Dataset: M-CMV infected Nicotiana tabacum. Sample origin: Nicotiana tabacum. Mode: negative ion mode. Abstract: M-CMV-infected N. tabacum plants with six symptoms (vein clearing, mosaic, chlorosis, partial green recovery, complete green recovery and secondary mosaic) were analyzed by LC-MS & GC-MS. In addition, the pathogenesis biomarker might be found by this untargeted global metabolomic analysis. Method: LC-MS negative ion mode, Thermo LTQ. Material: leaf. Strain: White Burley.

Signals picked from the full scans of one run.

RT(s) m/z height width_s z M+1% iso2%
34 191.0 2.0e5 2 1 6 2
34 95.1 1.7e4 5 - - -
34 173.0 1.6e4 2 - - -
36 132.9 7.3e6 3 1 3 -
36 194.8 4.3e5 3 1 5 5
36 230.9 1.8e5 3 1 7 -
36 266.1 6.9e4 2 - - -
36 117.2 4.9e4 2 1 6 -
36 275.0 4.5e4 3 1 11 -
36 292.7 2.9e4 2 - - -
36 274.1 1.3e4 3 - - -
36 266.8 2.8e5 3 1 11 2
36 103.1 9.1e4 3 1 5 -
36 115.1 8.8e4 3 1 11 -
36 144.9 4.8e4 3 - - -
36 259.1 8.4e3 3 - - -
37 387.0 1.8e4 2 - - -
37 351.0 1.1e4 2 1 38 -
37 146.0 1.3e5 2 1 17 -
37 173.0 6.1e4 2 1 21 20
37 288.9 3.4e4 2 - - -
37 302.1 1.3e4 1 - - -
37 342.9 1.3e4 2 - - -
37 305.0 1.2e4 2 - - -
37 207.0 1.1e4 3 - - -
37 347.0 1.1e4 2 - - -
37 436.1 8.8e3 2 - - -
37 439.1 8.5e3 2 - - -
37 172.1 8.5e3 2 - - -
37 96.9 7.6e5 2 1 4 -
37 98.9 2.3e5 2 1 5 -
37 191.0 1.5e5 2 1 11 8
37 209.0 8.2e4 2 - - -
37 104.9 8.1e4 2 - - -
37 81.0 4.1e4 2 - - -
37 226.9 2.4e4 2 - - -
37 252.8 2.1e4 2 - - -
37 228.8 1.7e4 2 - - -
37 232.9 1.4e4 3 - - -
37 141.0 1.3e4 3 - - -
37 93.0 1.2e4 2 - - -
37 83.0 1.1e4 2 - - -
37 250.8 9.8e3 2 - - -
37 291.0 9.5e3 2 - - -
37 152.9 8.2e3 2 - - -
37 201.0 8.2e3 2 - - -
37 182.0 7.9e3 2 - - -
37 620.5 7.9e3 2 - - -
37 525.0 7.8e3 2 - - -
38 134.9 8.9e4 4 - - -
38 110.9 2.4e4 2 - - -
38 136.9 2.3e4 2 - - -
38 108.9 2.0e4 3 - - -
38 170.9 1.7e4 2 - - -
38 245.0 1.1e4 5 - - -
38 210.9 1.0e4 2 - - -
38 247.0 8.8e3 5 - - -
38 546.8 8.2e3 3 1 52 -
38 135.9 6.4e4 2 - - -
38 137.9 3.2e4 2 - - -
38 254.0 1.0e4 3 - - -
38 310.9 8.8e3 3 - - -
38 271.9 8.6e3 2 - - -
38 298.8 7.9e3 3 - - -
39 124.9 2.1e5 2 1 4 -
39 210.0 2.4e4 3 - - -
39 236.8 2.3e4 2 - - -
39 235.9 1.9e4 2 - - -
39 337.9 1.2e4 2 - - -
39 438.8 1.0e4 2 - - -
39 238.9 9.8e3 2 - - -
39 234.9 9.5e3 3 - - -
39 237.9 9.2e3 3 - - -
39 338.9 7.7e3 3 - - -
39 752.3 7.6e3 2 - - -
39 162.9 3.4e5 2 1 6 12
39 161.9 1.5e5 2 - - -
39 263.9 6.6e4 2 1 19 19
39 262.9 5.2e4 2 - - -
39 261.9 4.5e4 2 - - -
39 131.0 3.9e4 2 - - -
39 364.8 3.1e4 2 - - -
39 363.7 2.8e4 2 - - -
39 362.8 2.4e4 2 - - -
39 465.7 2.2e4 2 1 30 -
39 464.6 2.0e4 2 - - -
39 108.0 1.8e4 2 - - -
39 360.7 1.2e4 2 - - -
39 566.7 1.1e4 2 1 56 -
39 565.8 1.1e4 3 - - -
39 130.0 9.5e3 2 - - -
39 467.8 8.1e3 2 - - -
39 568.8 7.8e3 2 - - -
39 123.9 6.0e5 3 - - -
39 260.9 2.3e4 2 - - -
39 246.1 7.7e3 3 - - -
40 286.9 2.1e4 2 1 30 13
40 249.1 1.3e5 2 1 9 -
40 411.1 6.3e4 2 1 21 16
40 145.1 5.4e4 2 - - -
40 286.0 4.8e4 2 - - -
40 332.2 2.6e4 2 1 26 -
40 248.1 2.4e4 3 - - -
40 268.0 1.6e4 3 - - -
40 102.1 1.4e4 5 - - -
40 118.1 1.3e4 3 - - -
40 449.0 1.2e4 2 1 30 -
40 510.9 1.2e4 2 - - -
40 636.1 1.0e4 2 1 34 -
40 349.0 8.4e3 3 - - -
41 186.1 8.5e5 2 1 8 3
41 185.2 1.9e5 2 - - -
41 373.1 1.5e5 2 1 20 9
41 191.0 1.3e5 2 1 9 5
41 222.1 9.3e4 2 - - -
41 366.1 6.0e4 2 1 20 -
41 372.2 5.9e4 2 - - -
41 123.2 3.9e4 4 - - -
41 224.1 3.8e4 3 - - -
41 404.1 3.2e4 3 1 18 17
41 410.2 2.8e4 2 - - -
41 167.1 2.4e4 3 - - -
41 184.2 2.4e4 2 - - -
41 149.1 2.3e4 6 - - -
41 168.2 2.0e4 3 - - -
41 395.0 1.9e4 3 - - -
41 232.1 1.9e4 3 - - -
41 370.0 1.6e4 2 - - -
41 83.0 1.3e4 2 - - -
41 104.1 1.2e4 2 - - -
41 221.1 1.2e4 3 - - -
41 166.2 1.1e4 3 - - -
41 195.0 1.1e4 6 - - -
41 122.2 1.0e4 5 - - -
41 433.0 9.3e3 3 - - -
41 598.1 9.2e3 1 - - -
41 230.1 9.1e3 3 - - -
41 371.0 9.1e3 3 - - -
41 408.1 8.9e3 2 - - -
41 270.1 8.1e3 2 - - -
41 179.0 3.2e5 2 1 7 3
41 133.0 1.4e5 5 - - -
41 242.1 3.7e4 4 - - -
41 215.0 3.1e4 2 1 14 -
41 365.4 1.8e4 2 - - -
41 226.0 1.4e4 4 - - -
41 225.0 1.2e4 3 - - -
41 388.0 1.2e4 3 - - -
41 217.1 1.1e4 3 - - -
41 341.1 9.4e3 5 - - -
41 233.0 9.0e3 4 - - -
41 359.1 8.6e3 2 - - -
41 117.1 8.5e3 7 - - -
41 435.0 7.7e3 3 - - -
42 151.1 1.3e4 3 - - -
42 143.1 8.2e3 4 - - -
42 207.9 2.3e4 2 - - -
42 278.8 1.9e4 4 1 20 14
42 88.0 7.9e3 5 - - -
43 87.0 4.1e4 3 - - -
43 364.0 1.3e4 2 - - -
43 175.0 1.1e4 3 1 19 -
43 103.0 9.7e3 5 - - -
43 134.1 9.6e3 7 - - -
43 337.0 8.5e3 3 - - -
43 91.0 4.3e4 3 - - -
43 200.9 8.7e3 5 - - -
43 153.0 8.4e3 3 - - -
43 154.1 7.8e3 2 - - -
44 135.0 8.6e4 3 - - -
44 260.8 2.9e4 6 - - -
44 355.2 1.2e4 3 - - -
44 137.1 1.0e4 7 - - -
44 360.6 8.9e3 4 1 31 -
44 160.9 1.5e5 7 - - -
44 119.0 2.1e4 19 - - -
44 114.1 1.9e4 2 - - -
44 129.0 1.2e4 12 - - -
44 298.8 8.4e3 5 1 32 -
45 260.1 1.7e4 3 - - -
45 259.0 1.6e4 2 - - -
45 437.1 1.2e4 3 1 28 -
45 415.2 9.3e4 2 1 18 5
45 453.2 2.9e4 2 1 15 13
46 253.1 3.7e4 2 1 15 -
47 158.1 1.5e4 2 - - -
48 222.7 3.7e4 22 - - -
48 188.1 7.7e3 3 - - -
50 341.1 5.5e4 2 1 11 5
52 116.1 2.0e4 3 - - -
52 311.0 1.5e4 2 1 16 -
53 174.1 1.0e4 2 - - -
57 329.1 2.3e4 2 1 15 4
61 197.0 2.0e4 2 1 13 -
61 395.1 1.6e4 2 1 15 7
64 151.0 3.7e5 2 1 7 5
64 208.9 1.7e4 3 1 23 24
64 343.0 1.2e4 2 1 24 27
64 268.8 8.9e3 2 1 12 13
64 312.6 8.8e3 3 - - -
71 218.0 2.3e5 1 1 10 5
71 246.9 4.0e4 2 1 12 -
71 123.0 2.8e4 4 - - -
71 309.2 1.6e4 1 1 19 -
72 168.0 4.9e4 2 1 10 7
72 180.0 1.2e4 5 - - -
74 150.0 9.5e3 4 - - -
75 187.0 1.6e4 2 1 14 -
75 242.0 1.1e4 3 - - -
76 121.1 1.5e4 5 - - -
77 244.0 4.6e4 2 1 13 7
77 297.1 1.3e4 2 1 13 -
77 459.0 1.1e4 2 1 21 4
80 329.0 4.8e4 1 1 17 3
80 130.0 1.8e4 3 - - -
80 142.1 9.5e3 1 - - -
81 345.1 1.5e4 2 - - -
82 315.1 4.2e5 1 1 13 2
82 243.1 3.2e5 2 1 11 3
82 558.9 3.9e4 2 1 26 5
82 486.9 1.9e4 2 - - -
82 304.9 1.4e4 2 - - -
82 111.1 7.9e3 2 - - -
83 306.1 1.8e4 2 1 33 16
83 279.0 1.1e4 2 1 13 -
83 377.0 9.4e3 2 1 23 -
83 133.0 6.6e5 2 1 6 -
84 130.1 3.5e4 2 1 14 30
85 341.0 1.4e4 2 1 16 -
86 218.1 1.5e5 2 1 11 2
86 237.0 3.5e4 2 1 12 -
86 315.1 2.9e4 2 1 16 -
87 242.9 6.7e4 2 1 11 7
87 346.1 1.7e4 2 1 13 2
88 166.0 9.2e3 3 - - -
88 216.0 9.2e3 1 1 15 -
89 249.9 1.4e4 1 - - -
89 352.8 2.1e4 1 1 19 7
92 515.2 1.3e4 1 1 20 7
94 285.1 3.4e4 2 1 12 4
94 385.1 3.5e4 2 1 21 4
94 138.0 1.1e4 2 - - -
95 282.0 5.5e4 2 1 19 -
95 250.9 7.9e3 2 - - -
96 299.1 1.9e5 2 1 14 3
96 355.1 7.8e3 2 1 14 -
96 134.0 3.0e5 2 1 8 -
96 197.1 2.3e4 2 1 8 -
97 293.2 1.5e4 2 1 19 -
97 260.9 1.1e4 2 1 16 16
98 373.0 1.9e4 2 1 18 7
98 232.1 9.0e3 2 1 15 5
99 331.1 1.2e4 2 1 14 -
100 446.3 1.1e4 2 1 28 -
100 293.2 2.6e4 2 1 17 4
101 352.8 2.4e4 2 1 18 -
101 309.1 2.1e4 2 1 18 4
101 154.1 8.9e3 2 - - -
102 136.0 1.2e4 4 - - -
103 330.2 1.6e4 1 1 22 -
104 354.9 1.4e4 1 1 21 -
105 372.2 1.5e4 2 - - -
106 385.1 1.6e4 1 1 23 -
106 339.2 1.1e4 1 1 16 -
108 343.1 2.8e4 2 1 18 -
108 251.1 2.5e4 2 1 14 -
108 307.0 1.7e4 2 1 15 -
113 354.9 6.0e4 2 1 20 3
113 155.1 9.7e3 2 - - -
113 345.1 1.2e4 2 - - -
115 172.1 1.7e5 2 1 9 1
115 171.2 9.4e4 2 - - -
115 315.2 1.2e4 3 1 14 -
115 279.0 7.7e3 2 1 12 -
115 170.1 5.6e4 2 - - -
115 169.1 2.1e4 2 - - -
116 164.0 1.2e5 2 1 20 -
117 337.1 1.5e5 2 1 16 3
117 398.7 2.4e4 1 1 21 5
117 353.1 1.8e4 2 1 20 -
121 352.9 2.3e4 3 1 14 -
125 449.3 1.9e4 2 1 26 6
127 337.1 9.6e3 2 1 26 -
129 367.1 8.5e4 2 1 20 5
130 529.2 1.0e4 2 1 30 -
130 208.1 1.6e6 2 1 13 2
130 417.1 2.3e5 2 1 27 6
130 627.0 1.5e4 2 1 21 -
130 254.0 1.3e4 2 - - -
130 439.3 1.2e4 2 1 28 11
130 648.5 1.1e4 2 1 43 -
130 92.3 9.8e3 20 - - -
130 664.4 9.6e3 2 1 36 11
130 319.3 8.3e3 4 1 25 28
130 207.1 1.4e5 2 - - -
130 415.3 9.3e3 3 - - -
131 203.0 6.0e4 2 1 12 -
132 289.1 8.1e3 2 - - -
136 351.2 8.5e3 2 1 20 -
137 368.0 2.2e4 2 1 16 5
138 337.1 3.2e4 2 1 16 5
138 398.7 7.9e3 1 1 20 -
142 526.1 3.7e4 2 1 24 6
144 367.9 3.9e4 2 1 18 4
145 299.1 2.9e4 2 1 16 -
146 337.1 1.2e5 2 1 17 3
148 421.1 4.2e4 2 1 21 8
149 515.0 3.5e4 2 1 21 6
149 397.2 1.0e4 2 - - -
150 351.2 4.9e4 2 - - -
151 122.2 7.8e3 30 - - -
151 521.2 1.4e4 2 1 34 10
151 706.6 8.7e3 2 - - -
152 352.8 7.7e4 2 1 16 -
152 191.1 6.5e4 2 1 10 -
152 352.2 1.3e4 4 - - -
154 367.1 1.9e4 2 1 26 8
154 126.1 2.9e4 2 1 16 -
154 467.3 2.1e4 2 1 25 12
154 285.0 1.1e4 2 1 17 7
157 567.1 1.0e4 1 1 29 8
158 473.0 7.8e3 2 1 18 -
158 371.1 4.7e4 2 1 19 5
159 191.0 1.6e4 2 1 15 -
159 311.0 8.3e3 2 1 25 -
161 319.1 1.6e5 2 1 18 3
162 431.2 7.3e4 2 1 21 4
163 619.1 9.7e3 2 1 14 -
164 261.1 1.4e4 2 1 16 -
165 319.1 8.8e4 1 1 21 9
165 175.0 8.1e3 2 1 17 -
166 471.0 1.1e4 2 - - -
167 472.3 1.1e4 2 1 29 9
167 670.3 9.2e3 2 1 46 9
169 515.0 1.4e4 2 1 26 -
170 203.0 1.4e4 3 1 16 -
170 171.1 2.5e4 4 - - -
171 473.0 1.1e4 3 - - -
172 303.2 1.9e4 2 1 17 11
172 701.4 8.9e3 2 1 47 17
173 499.1 1.0e4 3 1 40 -
173 836.9 1.2e4 1 - - -
174 387.0 5.0e4 2 1 17 4
174 430.8 1.5e4 2 - - -
175 686.4 9.9e4 2 1 40 11
176 198.0 1.9e6 2 1 10 -
176 200.0 5.9e5 2 1 10 1
176 398.9 7.7e4 2 1 23 -
176 401.2 7.4e4 2 1 18 6
176 600.1 2.9e4 2 1 29 30
176 398.0 2.8e4 2 - - -
176 419.1 1.1e4 2 1 17 -
176 93.0 3.4e4 56 - - -
176 467.9 1.8e4 2 1 20 -
177 269.1 3.6e4 2 1 18 4
177 702.3 2.6e5 2 1 37 10
177 350.8 9.9e3 2 - - -
179 681.1 3.9e4 2 1 37 9
179 427.1 9.2e3 2 1 23 -
179 499.1 8.3e3 2 - - -
182 716.3 3.3e4 2 1 33 10
182 686.3 1.5e4 2 1 39 -
182 255.1 1.9e4 2 1 17 -
182 227.1 1.0e4 2 1 20 -
183 188.9 4.2e4 2 - - -
183 190.9 2.8e4 2 1 10 20
183 215.1 2.2e4 2 1 14 5
184 485.3 1.6e4 2 1 23 -
185 684.4 1.8e4 2 - - -
185 551.3 1.5e4 2 1 26 7
185 686.3 8.5e4 2 1 35 9
185 385.2 7.3e4 2 1 18 -
185 716.4 3.1e4 2 1 37 9
186 702.3 1.9e5 2 1 36 9
186 445.1 1.4e4 2 1 28 -
188 387.2 1.1e5 2 1 19 5
188 430.9 9.4e4 2 1 20 7
188 775.2 8.3e3 1 - - -
189 448.3 9.2e3 2 - - -
190 242.0 4.9e5 2 1 14 -
190 244.0 4.6e5 2 1 10 1
190 779.8 2.0e4 2 1 40 8
190 777.9 1.9e4 2 1 62 -
190 484.8 1.8e4 2 - - -
190 684.4 1.6e4 2 1 42 -
190 92.3 1.2e4 31 - - -
190 486.2 1.1e4 3 - - -
190 487.8 1.1e4 1 - - -
191 716.3 3.6e4 4 1 40 13
191 488.3 8.9e3 4 - - -
192 457.0 1.3e4 2 1 19 6
194 501.0 1.1e4 2 1 25 -
195 535.3 1.7e5 2 1 29 6
195 698.4 3.5e4 2 1 41 11
195 598.1 1.6e4 2 1 25 8
195 596.5 9.3e3 3 1 37 -
196 684.3 1.1e4 2 1 40 -
196 731.2 8.1e3 2 1 38 13
198 413.2 2.3e4 2 - - -
198 475.2 1.8e4 2 1 30 10
